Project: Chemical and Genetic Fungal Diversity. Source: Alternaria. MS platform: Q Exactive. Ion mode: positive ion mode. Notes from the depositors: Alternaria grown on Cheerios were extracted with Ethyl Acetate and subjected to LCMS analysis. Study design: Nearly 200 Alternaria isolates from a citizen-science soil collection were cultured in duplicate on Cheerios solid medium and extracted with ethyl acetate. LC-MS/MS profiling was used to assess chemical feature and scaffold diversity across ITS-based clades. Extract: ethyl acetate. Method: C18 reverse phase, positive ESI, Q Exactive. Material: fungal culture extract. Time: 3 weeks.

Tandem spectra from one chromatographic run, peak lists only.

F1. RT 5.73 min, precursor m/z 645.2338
278.9827 2
334.9963 2
336.0038 14
337.0069 1
345.0164 5
350.0549 2
363.0261 1
374.0559 4
391.0639 1
392.0663 85
393.0692 9
419.0896 1
448.1288 100
449.1318 13

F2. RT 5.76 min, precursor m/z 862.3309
119.0855 8
212.9716 2
230.9823 2
280.2631 2
287.0447 2
311.0448 17
312.0493 2
325.0605 2
336.0038 11
337.0603 2
345.0161 4
353.0547 2
374.0560 3
390.0708 2
392.0662 84
393.0690 8
397.0815 4
419.0919 2
446.1338 3
448.1288 100
449.1319 12
531.1551 4

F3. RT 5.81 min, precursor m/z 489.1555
180.1019 2
278.9823 3
280.0500 2
293.9931 2
322.0602 1
334.9952 3
336.0037 21
337.0065 2
345.0163 9
346.0207 1
350.0555 4
359.0320 1
363.0268 2
374.0558 5
391.0595 1
392.0661 100
393.0689 12
419.0896 2
448.1286 85
449.1317 14

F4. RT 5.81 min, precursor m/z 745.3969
80.0495 5
161.1324 3
280.2633 5
286.0611 13
307.0739 4
312.0770 5
333.0897 26
336.0038 11
345.0165 4
364.1430 4
374.0572 4
374.1154 4
377.1522 16
391.1675 5
392.0664 86
393.0692 10
419.1714 3
420.2081 13
448.1288 100
449.1322 18
500.2697 22
501.2726 5

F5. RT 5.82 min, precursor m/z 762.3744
184.0735 3
257.0469 5
270.0422 3
275.0578 21
288.0527 4
298.0738 4
336.0042 14
345.0170 5
350.1540 3
374.0568 4
392.0665 98
393.0698 15
419.1777 4
424.1413 12
425.1477 5
448.1290 100
449.1322 19
454.1521 40
455.1556 6
547.2592 10
565.2694 32
566.2716 8

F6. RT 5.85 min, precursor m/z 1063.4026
336.0040 3
362.1039 1
363.1126 3
392.0663 17
393.0691 2
419.1754 100
420.1783 11
448.1286 21
449.1316 2

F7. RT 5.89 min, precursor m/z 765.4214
212.9718 32
230.9824 38
270.0423 11
286.0611 59
287.0429 20
288.0524 13
310.0599 18
311.0687 56
312.0764 75
318.2998 14
324.0767 18
325.0593 15
336.0038 14
341.0794 19
392.0664 100
393.0688 11
448.1290 94
449.1324 13
507.2639 26
508.2707 19
568.3166 77
569.3196 15

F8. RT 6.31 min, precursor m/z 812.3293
168.1022 1
184.0736 1
336.0038 9
345.0167 2
374.0561 2
391.0574 3
392.0664 61
393.0699 8
401.0792 2
405.0738 7
419.0893 29
420.0916 4
433.1037 3
447.1228 2
448.1289 100
449.1325 19
460.1297 1
461.1369 5
466.1401 2
489.1554 2
615.2230 20
616.2272 4

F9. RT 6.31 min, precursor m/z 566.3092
107.0106 1
152.0683 7
163.0367 17
173.0836 3
174.0911 1
201.1643 1
218.0813 10
220.0947 2
306.2791 1
342.2404 10
343.2424 2
353.2086 31
354.2117 4
369.2039 3
424.1414 1
426.2615 36
427.2645 5
482.2878 19
483.2912 3
520.3055 7
521.3111 1
566.3084 100

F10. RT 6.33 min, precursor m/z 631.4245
263.1316 8
281.1424 17
282.1460 1
304.1583 4
317.1786 7
335.1891 100
336.1925 11
353.1997 24
354.2030 3
358.2049 1
376.2156 27
377.2187 4
631.4291 2

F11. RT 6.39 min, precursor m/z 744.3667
81.0701 1
277.0892 2
278.0961 2
306.2788 4
307.2821 4
308.2950 4
309.2972 2
319.0996 4
332.1434 8
334.9976 1
336.0038 10
339.2878 2
345.0171 4
360.1790 3
374.0548 2
392.0666 75
393.0699 11
448.1291 100
449.1320 17
475.2010 2
529.2491 5
603.5331 1

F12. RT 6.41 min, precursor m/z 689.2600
336.0040 16
345.0170 5
348.0038 12
350.0190 7
374.0553 4
376.0719 3
392.0666 92
393.0692 9
404.0664 24
405.0734 14
406.0813 11
431.0903 4
436.0928 17
445.1027 3
448.1291 100
449.1323 14
460.1291 18
461.1366 10
462.1438 4
492.1555 73
493.1584 10
657.2347 4

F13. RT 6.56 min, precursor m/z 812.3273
184.0732 1
334.9938 1
336.0038 10
345.0165 3
374.0556 2
391.0579 3
392.0664 67
393.0694 9
401.0787 1
405.0730 4
419.0893 21
420.0914 3
433.1040 2
447.1259 2
448.1289 100
449.1325 16
460.1283 1
461.1365 4
466.1391 2
489.1555 1
615.2232 16
616.2262 4

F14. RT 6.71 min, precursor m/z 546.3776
69.0700 4
134.0446 3
151.1120 3
157.1013 2
159.1169 3
220.0945 100
221.0977 5
237.0137 2
270.0425 2
288.0524 2
289.0557 2
349.1459 16
349.2712 62
350.1485 4
350.2746 6
367.1565 8
368.1601 1
377.3204 12
378.3233 2
390.1724 7
403.1356 2
546.3763 41

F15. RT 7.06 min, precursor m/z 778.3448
135.0807 4
184.0738 3
307.0137 52
308.0163 5
334.0743 4
335.0085 31
336.0050 13
345.0176 3
363.0762 15
364.0790 2
374.0558 3
381.0861 3
391.0711 96
392.0674 94
393.0695 11
409.0823 8
432.0976 25
433.0996 5
448.1291 100
449.1316 16
581.2434 82
582.2471 20

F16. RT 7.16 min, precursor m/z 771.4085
281.0580 11
300.0761 4
306.2794 4
322.0862 3
324.0769 5
336.0036 13
337.0865 4
345.0162 5
351.0999 7
352.1931 5
374.0561 4
377.2008 14
392.0664 98
393.0693 12
393.1454 4
433.1786 4
448.1290 100
449.1320 14
487.2243 4
544.2975 3
574.3059 78
575.3089 18

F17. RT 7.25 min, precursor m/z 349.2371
69.0700 22
81.0699 42
95.0492 30
95.0855 37
107.0854 22
109.1012 71
119.0854 16
121.1012 24
123.0441 43
133.1013 16
135.1169 22
141.0547 39
189.1638 18
191.1797 18
203.1067 17
203.1797 16
209.1899 18
221.1167 37
295.2055 22
313.2161 49
331.2261 63
349.2422 100

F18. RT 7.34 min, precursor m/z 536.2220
59.0606 2
67.0543 2
69.0700 2
81.0699 2
194.1543 2
392.1305 2
394.1100 2
408.1256 19
409.1371 5
410.1414 52
411.1445 8
451.1678 5
452.1530 2
453.1711 3
454.1674 100
455.1704 17
471.1812 2
472.1779 7
494.1966 2
495.1946 34
495.3087 2
496.1970 7

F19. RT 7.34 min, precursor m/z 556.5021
72.0808 3
81.0699 2
83.0854 1
86.0599 1
89.0598 3
95.0856 3
98.0601 2
109.1012 2
121.1015 1
133.0858 1
168.1382 4
186.1490 77
187.1520 4
198.1127 1
200.1651 3
236.0891 4
257.2228 1
342.0432 1
354.3364 6
360.0516 2
515.2612 1
556.5047 100

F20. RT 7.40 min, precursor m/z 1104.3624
154.0498 32
210.1124 18
364.0473 17
392.0662 69
393.0688 7
403.0566 14
405.0736 91
406.0777 11
431.0884 18
445.1054 20
447.1214 8
448.1286 71
449.1326 10
459.1210 29
460.1284 31
461.1364 100
462.1398 12
712.1597 46
713.1628 8
753.1854 18
907.2506 11
1104.3557 79

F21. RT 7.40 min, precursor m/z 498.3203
60.0447 3
67.0544 2
72.0809 2
81.0699 3
95.0856 2
113.0961 2
170.1540 40
171.1574 21
172.1601 1
220.0945 100
221.0979 5
301.2137 7
310.3100 2
311.3133 3
327.2170 2
457.1700 2
458.1656 1
475.1814 1
479.4756 2
480.4607 2

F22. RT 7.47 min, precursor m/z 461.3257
57.0702 18
69.0700 100
81.0699 12
83.0855 30
95.0855 13
109.1012 9
125.1326 17
133.1012 8
143.0704 42
145.0649 19
159.0805 22
227.1792 8
273.1849 15
283.1694 10
301.1800 16
365.2838 46
379.2992 12
407.2947 13
425.3050 57
426.3080 11
443.3156 33
461.3299 72

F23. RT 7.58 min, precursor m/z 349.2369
69.0701 17
81.0700 41
95.0492 28
95.0856 39
107.0856 21
109.1013 64
119.0857 16
121.1013 24
123.0442 36
135.1169 18
141.0547 38
151.0965 17
191.1798 18
203.1072 16
203.1797 23
209.1899 18
221.1169 37
295.2057 23
313.2161 49
330.2141 16
331.2260 62
349.2420 100

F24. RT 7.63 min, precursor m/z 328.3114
55.0545 2
62.0602 100
63.0573 2
63.0636 13
64.0644 2
67.0544 2
69.0700 4
81.0699 3
83.0855 3
84.0888 1
95.0855 3
96.0888 2
97.1012 2
109.1012 2
121.1011 2
122.1045 1
135.1168 1
136.1202 1
309.2984 4
310.2810 8
311.2849 1
328.3115 6

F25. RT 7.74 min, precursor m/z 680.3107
147.1168 8
184.0735 15
270.0426 9
288.0528 9
336.0768 10
364.0718 14
412.1571 36
421.1419 14
438.1443 25
440.1895 10
442.2045 8
447.1182 9
448.1280 9
465.1319 100
466.1342 14
483.2066 9
485.2228 8
609.2615 97
610.2644 20
637.2932 29
662.3010 8
680.3102 51

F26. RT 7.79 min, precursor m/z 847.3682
175.1482 5
184.0735 4
201.1638 5
229.1955 3
336.0042 13
345.0167 4
350.0557 3
374.0573 3
392.0663 87
393.0690 10
395.0523 2
406.0815 2
432.0973 12
443.0906 3
448.1290 100
449.1332 16
453.1588 2
476.1238 22
477.1270 4
487.1147 3
606.2392 7
650.2650 7

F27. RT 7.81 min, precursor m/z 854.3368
154.0499 46
168.0655 5
210.1125 32
336.0039 10
345.0172 3
374.0561 3
392.0664 85
393.0692 9
404.0658 6
405.0735 13
406.0797 3
419.0885 3
431.0897 19
432.0950 5
445.1055 20
448.1289 100
449.1319 15
460.1290 70
461.1350 27
462.1400 3
657.2341 30
658.2371 6

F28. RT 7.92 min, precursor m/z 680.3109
147.1169 7
270.0423 7
288.0525 8
336.0764 9
364.0719 12
391.0549 8
412.1569 33
421.1420 12
438.1446 24
440.1890 12
442.2047 11
447.1183 9
448.1280 10
453.1841 7
465.1319 100
466.1344 13
483.2068 9
485.2236 7
609.2615 93
610.2645 20
637.2930 28
680.3107 47

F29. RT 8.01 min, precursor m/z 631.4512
67.0543 2
81.0700 3
95.0855 3
109.1013 1
195.0993 2
319.2244 1
335.2191 5
337.2350 15
338.2383 2
351.2145 2
352.2166 1
353.2297 100
354.2331 11
440.3383 1
613.4402 4
631.4539 97

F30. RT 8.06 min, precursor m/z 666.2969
147.1170 6
184.0732 6
189.1274 6
350.0559 7
398.1413 20
407.1255 13
412.1573 13
424.1289 24
426.1758 6
428.1885 6
433.1024 8
434.1120 10
449.1371 6
451.1161 85
452.1187 11
465.1309 9
595.2465 100
596.2499 19
623.2769 28
624.2810 7
648.2842 8
666.2955 46

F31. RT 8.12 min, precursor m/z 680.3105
147.1168 8
184.0733 9
270.0423 10
288.0530 11
336.0765 10
341.0920 7
364.0714 14
412.1570 38
421.1418 14
438.1447 26
440.1892 13
442.2045 11
447.1182 11
448.1283 11
465.1319 100
466.1341 13
483.2067 12
485.2236 8
609.2613 94
610.2645 22
637.2930 28
680.3093 45

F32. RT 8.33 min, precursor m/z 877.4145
232.0942 13
336.0763 12
364.0715 20
392.0659 49
392.1392 10
412.1565 23
421.1421 10
438.1444 54
439.1470 9
448.1287 61
449.1334 11
465.1320 70
466.1345 11
483.2070 21
607.2468 15
609.2612 69
610.2648 15
637.2931 21
662.3008 38
663.3044 10
680.3109 100
681.3135 26

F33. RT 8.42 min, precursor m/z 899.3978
184.0734 7
364.0710 10
412.1569 32
421.1422 10
438.1444 21
440.1888 11
442.2039 8
447.1178 6
448.1283 8
453.1824 6
465.1317 76
466.1351 9
483.2063 8
485.2235 7
609.2612 100
610.2643 23
637.2930 27
638.2960 7
662.3005 7
680.3107 95
681.3133 27
899.3942 18

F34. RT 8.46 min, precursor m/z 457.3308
69.0700 73
81.0699 99
83.0855 30
93.0699 29
95.0855 82
107.0855 42
109.1012 80
121.0648 43
121.1012 41
123.1168 40
127.0753 51
135.1169 38
139.0754 54
147.1168 21
149.1325 53
165.0910 25
205.1224 31
295.2416 29
309.2787 100
315.2330 32
439.3210 69
457.3343 66

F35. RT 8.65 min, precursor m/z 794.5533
67.0543 4
81.0699 5
86.0965 4
93.0699 2
95.0855 5
104.1070 4
109.1014 2
179.1430 2
184.0734 32
220.0944 56
221.0982 3
277.2161 5
319.2242 47
320.2274 5
337.2740 3
351.2535 3
579.4371 5
597.4487 100
598.4522 23
613.4797 4
614.4847 3
794.5524 47

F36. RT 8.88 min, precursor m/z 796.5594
60.0810 2
67.0544 1
81.0699 2
86.0964 9
95.0855 1
104.1069 2
124.9998 4
184.0733 100
185.0769 3
220.0943 16
221.0982 1
283.2630 1
319.2243 2
320.2275 1
321.2398 12
322.2432 1
335.2575 2
339.2891 3
581.4536 1
599.4639 28
600.4677 7
796.5637 15

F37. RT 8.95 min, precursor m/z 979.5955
185.0420 1
203.0525 1
259.0787 1
347.0945 2
365.1050 4
421.1312 2
537.3032 31
538.3066 5
699.3545 40
700.3577 7
817.5422 5
818.5449 1
979.5944 100

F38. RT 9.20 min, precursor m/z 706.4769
59.0494 2
120.9661 24
279.0863 1
303.2296 1
306.2793 1
321.2398 3
401.2060 100
402.2094 11
689.4003 1
706.4763 24

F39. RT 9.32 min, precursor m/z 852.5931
67.0543 3
69.0700 2
81.0699 2
83.0856 1
95.0855 2
109.1013 2
199.1328 13
200.1363 4
220.0944 48
221.0979 2
309.2787 8
310.2820 6
319.2241 15
320.2276 1
337.2735 2
375.2504 6
655.4899 100
656.4932 26
852.5930 48

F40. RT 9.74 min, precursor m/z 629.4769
67.0544 55
69.0700 44
81.0699 100
83.0856 32
93.0699 47
95.0855 84
105.0699 38
107.0856 50
109.1012 69
119.0855 44
121.1011 45
123.0441 47
125.0961 63
133.1012 51
147.1168 35
275.2009 47
277.2166 44
349.2361 34
593.4570 32
611.4662 71
612.4658 40
629.4827 88

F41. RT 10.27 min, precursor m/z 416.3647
57.0702 1
122.0727 2
135.0802 1
138.0675 1
150.0676 27
151.0753 100
152.0826 11
163.0753 2
164.0832 4
177.0910 4
191.1067 31
192.1103 3
205.1225 3
373.3092 1
416.3647 83

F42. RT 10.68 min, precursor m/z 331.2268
69.0701 15
81.0700 23
95.0492 44
95.0855 31
107.0855 26
109.1012 100
121.1011 32
123.0440 39
123.1168 14
135.1168 39
141.0547 47
147.1164 16
149.1326 16
163.1479 20
189.1637 40
191.1797 39
221.1163 15
231.1376 18
239.1427 14
295.2057 53
313.2160 80
331.2295 91

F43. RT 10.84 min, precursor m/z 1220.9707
163.0367 2
495.4162 18
496.4220 2
609.4473 10
635.4636 100
636.4657 15

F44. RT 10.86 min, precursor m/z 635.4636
163.0365 8
204.0624 1
495.4171 38
496.4205 8
635.4635 100

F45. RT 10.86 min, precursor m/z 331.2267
69.0699 14
81.0700 24
95.0491 44
95.0855 34
107.0856 24
109.1012 100
119.0857 15
121.1011 28
123.0442 43
123.1168 15
135.1168 39
141.0546 47
147.1167 15
149.1330 15
189.1639 39
191.1795 49
213.1281 16
221.1163 18
231.1382 22
295.2057 54
313.2162 72
331.2296 92

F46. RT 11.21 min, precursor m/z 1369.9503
327.0776 3
383.1405 12
384.1433 3
439.2030 42
440.2063 10
495.2657 100
496.2691 28
497.2737 2
551.3288 63
552.3322 21
553.3351 1
607.3909 53
608.3943 18
609.3967 2
663.4529 78
664.4562 32
665.4598 2
708.5102 2

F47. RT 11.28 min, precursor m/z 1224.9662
95.0855 2
98.0599 1
282.2790 11
300.2895 4
306.2788 100
307.2841 8
324.2893 35
325.2925 3
327.0772 4
383.1402 14
384.1436 2
439.2027 32
440.2064 4
495.2655 56
496.2688 9
551.3286 26
552.3317 4
562.5186 4
607.3906 23
608.3939 4
663.4525 18
664.4560 4

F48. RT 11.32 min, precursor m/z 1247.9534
328.2609 2
584.5008 100
585.5042 43
586.5063 3
685.4340 22
686.4376 11
687.4413 1
726.4633 2

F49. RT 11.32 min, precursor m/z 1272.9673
328.2606 2
610.5157 100
611.5190 21
685.4338 18
686.4371 4
726.4600 2

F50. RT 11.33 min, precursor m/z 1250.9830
95.0855 1
306.2789 100
307.2840 8
308.2944 23
309.3019 2
324.2893 39
325.2925 4
326.3050 10
327.0773 3
383.1401 12
384.1434 1
439.2026 27
440.2062 4
495.2654 52
496.2688 8
551.3286 28
552.3316 5
588.5344 5
607.3905 29
608.3938 5
663.4526 23
664.4565 5

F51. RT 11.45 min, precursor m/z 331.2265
67.0543 15
81.0699 29
95.0491 40
95.0855 38
107.0856 23
109.1013 88
121.1010 30
123.0441 43
135.1169 48
141.0546 45
147.1166 15
149.1331 17
163.1480 17
189.1638 42
191.1795 42
221.1167 20
231.1381 15
239.1423 15
249.1481 16
295.2056 57
313.2161 87
331.2237 100

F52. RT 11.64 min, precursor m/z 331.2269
69.0699 16
81.0700 26
95.0492 48
95.0857 37
107.0856 30
109.1012 87
121.1013 35
123.0440 43
133.1013 16
135.1169 54
141.0547 45
163.1482 16
189.1634 32
191.1797 50
221.1164 20
231.1379 20
239.1437 16
249.1481 15
277.1954 14
295.2055 46
313.2165 75
331.2230 100

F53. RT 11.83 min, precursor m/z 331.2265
81.0698 18
95.0492 35
95.0854 26
107.0854 18
109.1012 77
121.1011 28
123.0441 27
123.1170 13
135.1170 32
141.0547 37
147.1167 11
149.1327 11
185.1327 11
189.1637 29
191.1794 37
203.1066 12
221.1164 16
231.1384 12
249.1492 12
295.2058 53
313.2162 72
331.2227 100

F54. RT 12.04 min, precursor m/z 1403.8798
97.0270 1
347.0945 5
365.1049 2
509.1473 6
510.1495 1
519.2923 4
521.3079 4
525.1436 1
527.1577 2
567.1887 6
568.1910 1
681.3441 1
683.3586 2
799.5320 2
843.3960 10
844.4004 3
845.4111 20
846.4146 4
1079.7706 2
1123.6371 19
1124.6390 6
1403.8834 100

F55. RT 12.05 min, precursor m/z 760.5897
58.0653 1
60.0810 3
86.0964 8
124.9998 3
144.1019 2
184.0733 100
185.0768 3
236.1492 13
480.3683 3
498.3788 8
499.3817 1

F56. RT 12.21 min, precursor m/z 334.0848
158.9739 9
176.9845 5
181.9898 2
224.0370 2
252.0308 7
257.0811 1
269.0457 2
270.0423 64
271.0452 5
287.0562 6
288.0530 69
289.0560 5
292.0619 3
293.0582 100
294.0612 10
310.0717 2
311.0688 24
312.0712 2
334.0848 48

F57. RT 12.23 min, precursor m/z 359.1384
177.0884 4
207.0995 2
211.0641 1
214.1081 2
229.0750 2
236.0585 4
254.0695 12
255.0737 1
272.0807 100
273.0840 7
277.0857 11
290.0912 32
291.0940 2
295.0965 43
296.1000 5
313.1066 7
318.1124 16
319.1148 2

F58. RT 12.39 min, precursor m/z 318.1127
159.9692 3
197.8910 7
198.8547 4
215.9013 8
226.8492 3
236.0583 4
244.8599 19
253.8807 20
254.0695 11
254.8441 24
272.0807 100
272.8548 54
273.0840 7
276.8968 22
277.0477 5
277.0860 5
277.8595 7
278.0502 5
290.0912 31
295.0963 26
295.8683 13
318.1128 4

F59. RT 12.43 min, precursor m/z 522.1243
255.0670 2
308.8077 3
318.7928 1
331.1352 6
333.1502 20
334.1659 1
335.1667 100
336.1699 13
336.8017 5
337.1820 1
351.1606 3
353.1778 3
375.7565 8
376.1929 12
377.1943 3
431.7430 5
453.7299 16
481.0960 18
482.1006 3
499.1096 20
500.1138 4
522.1237 10
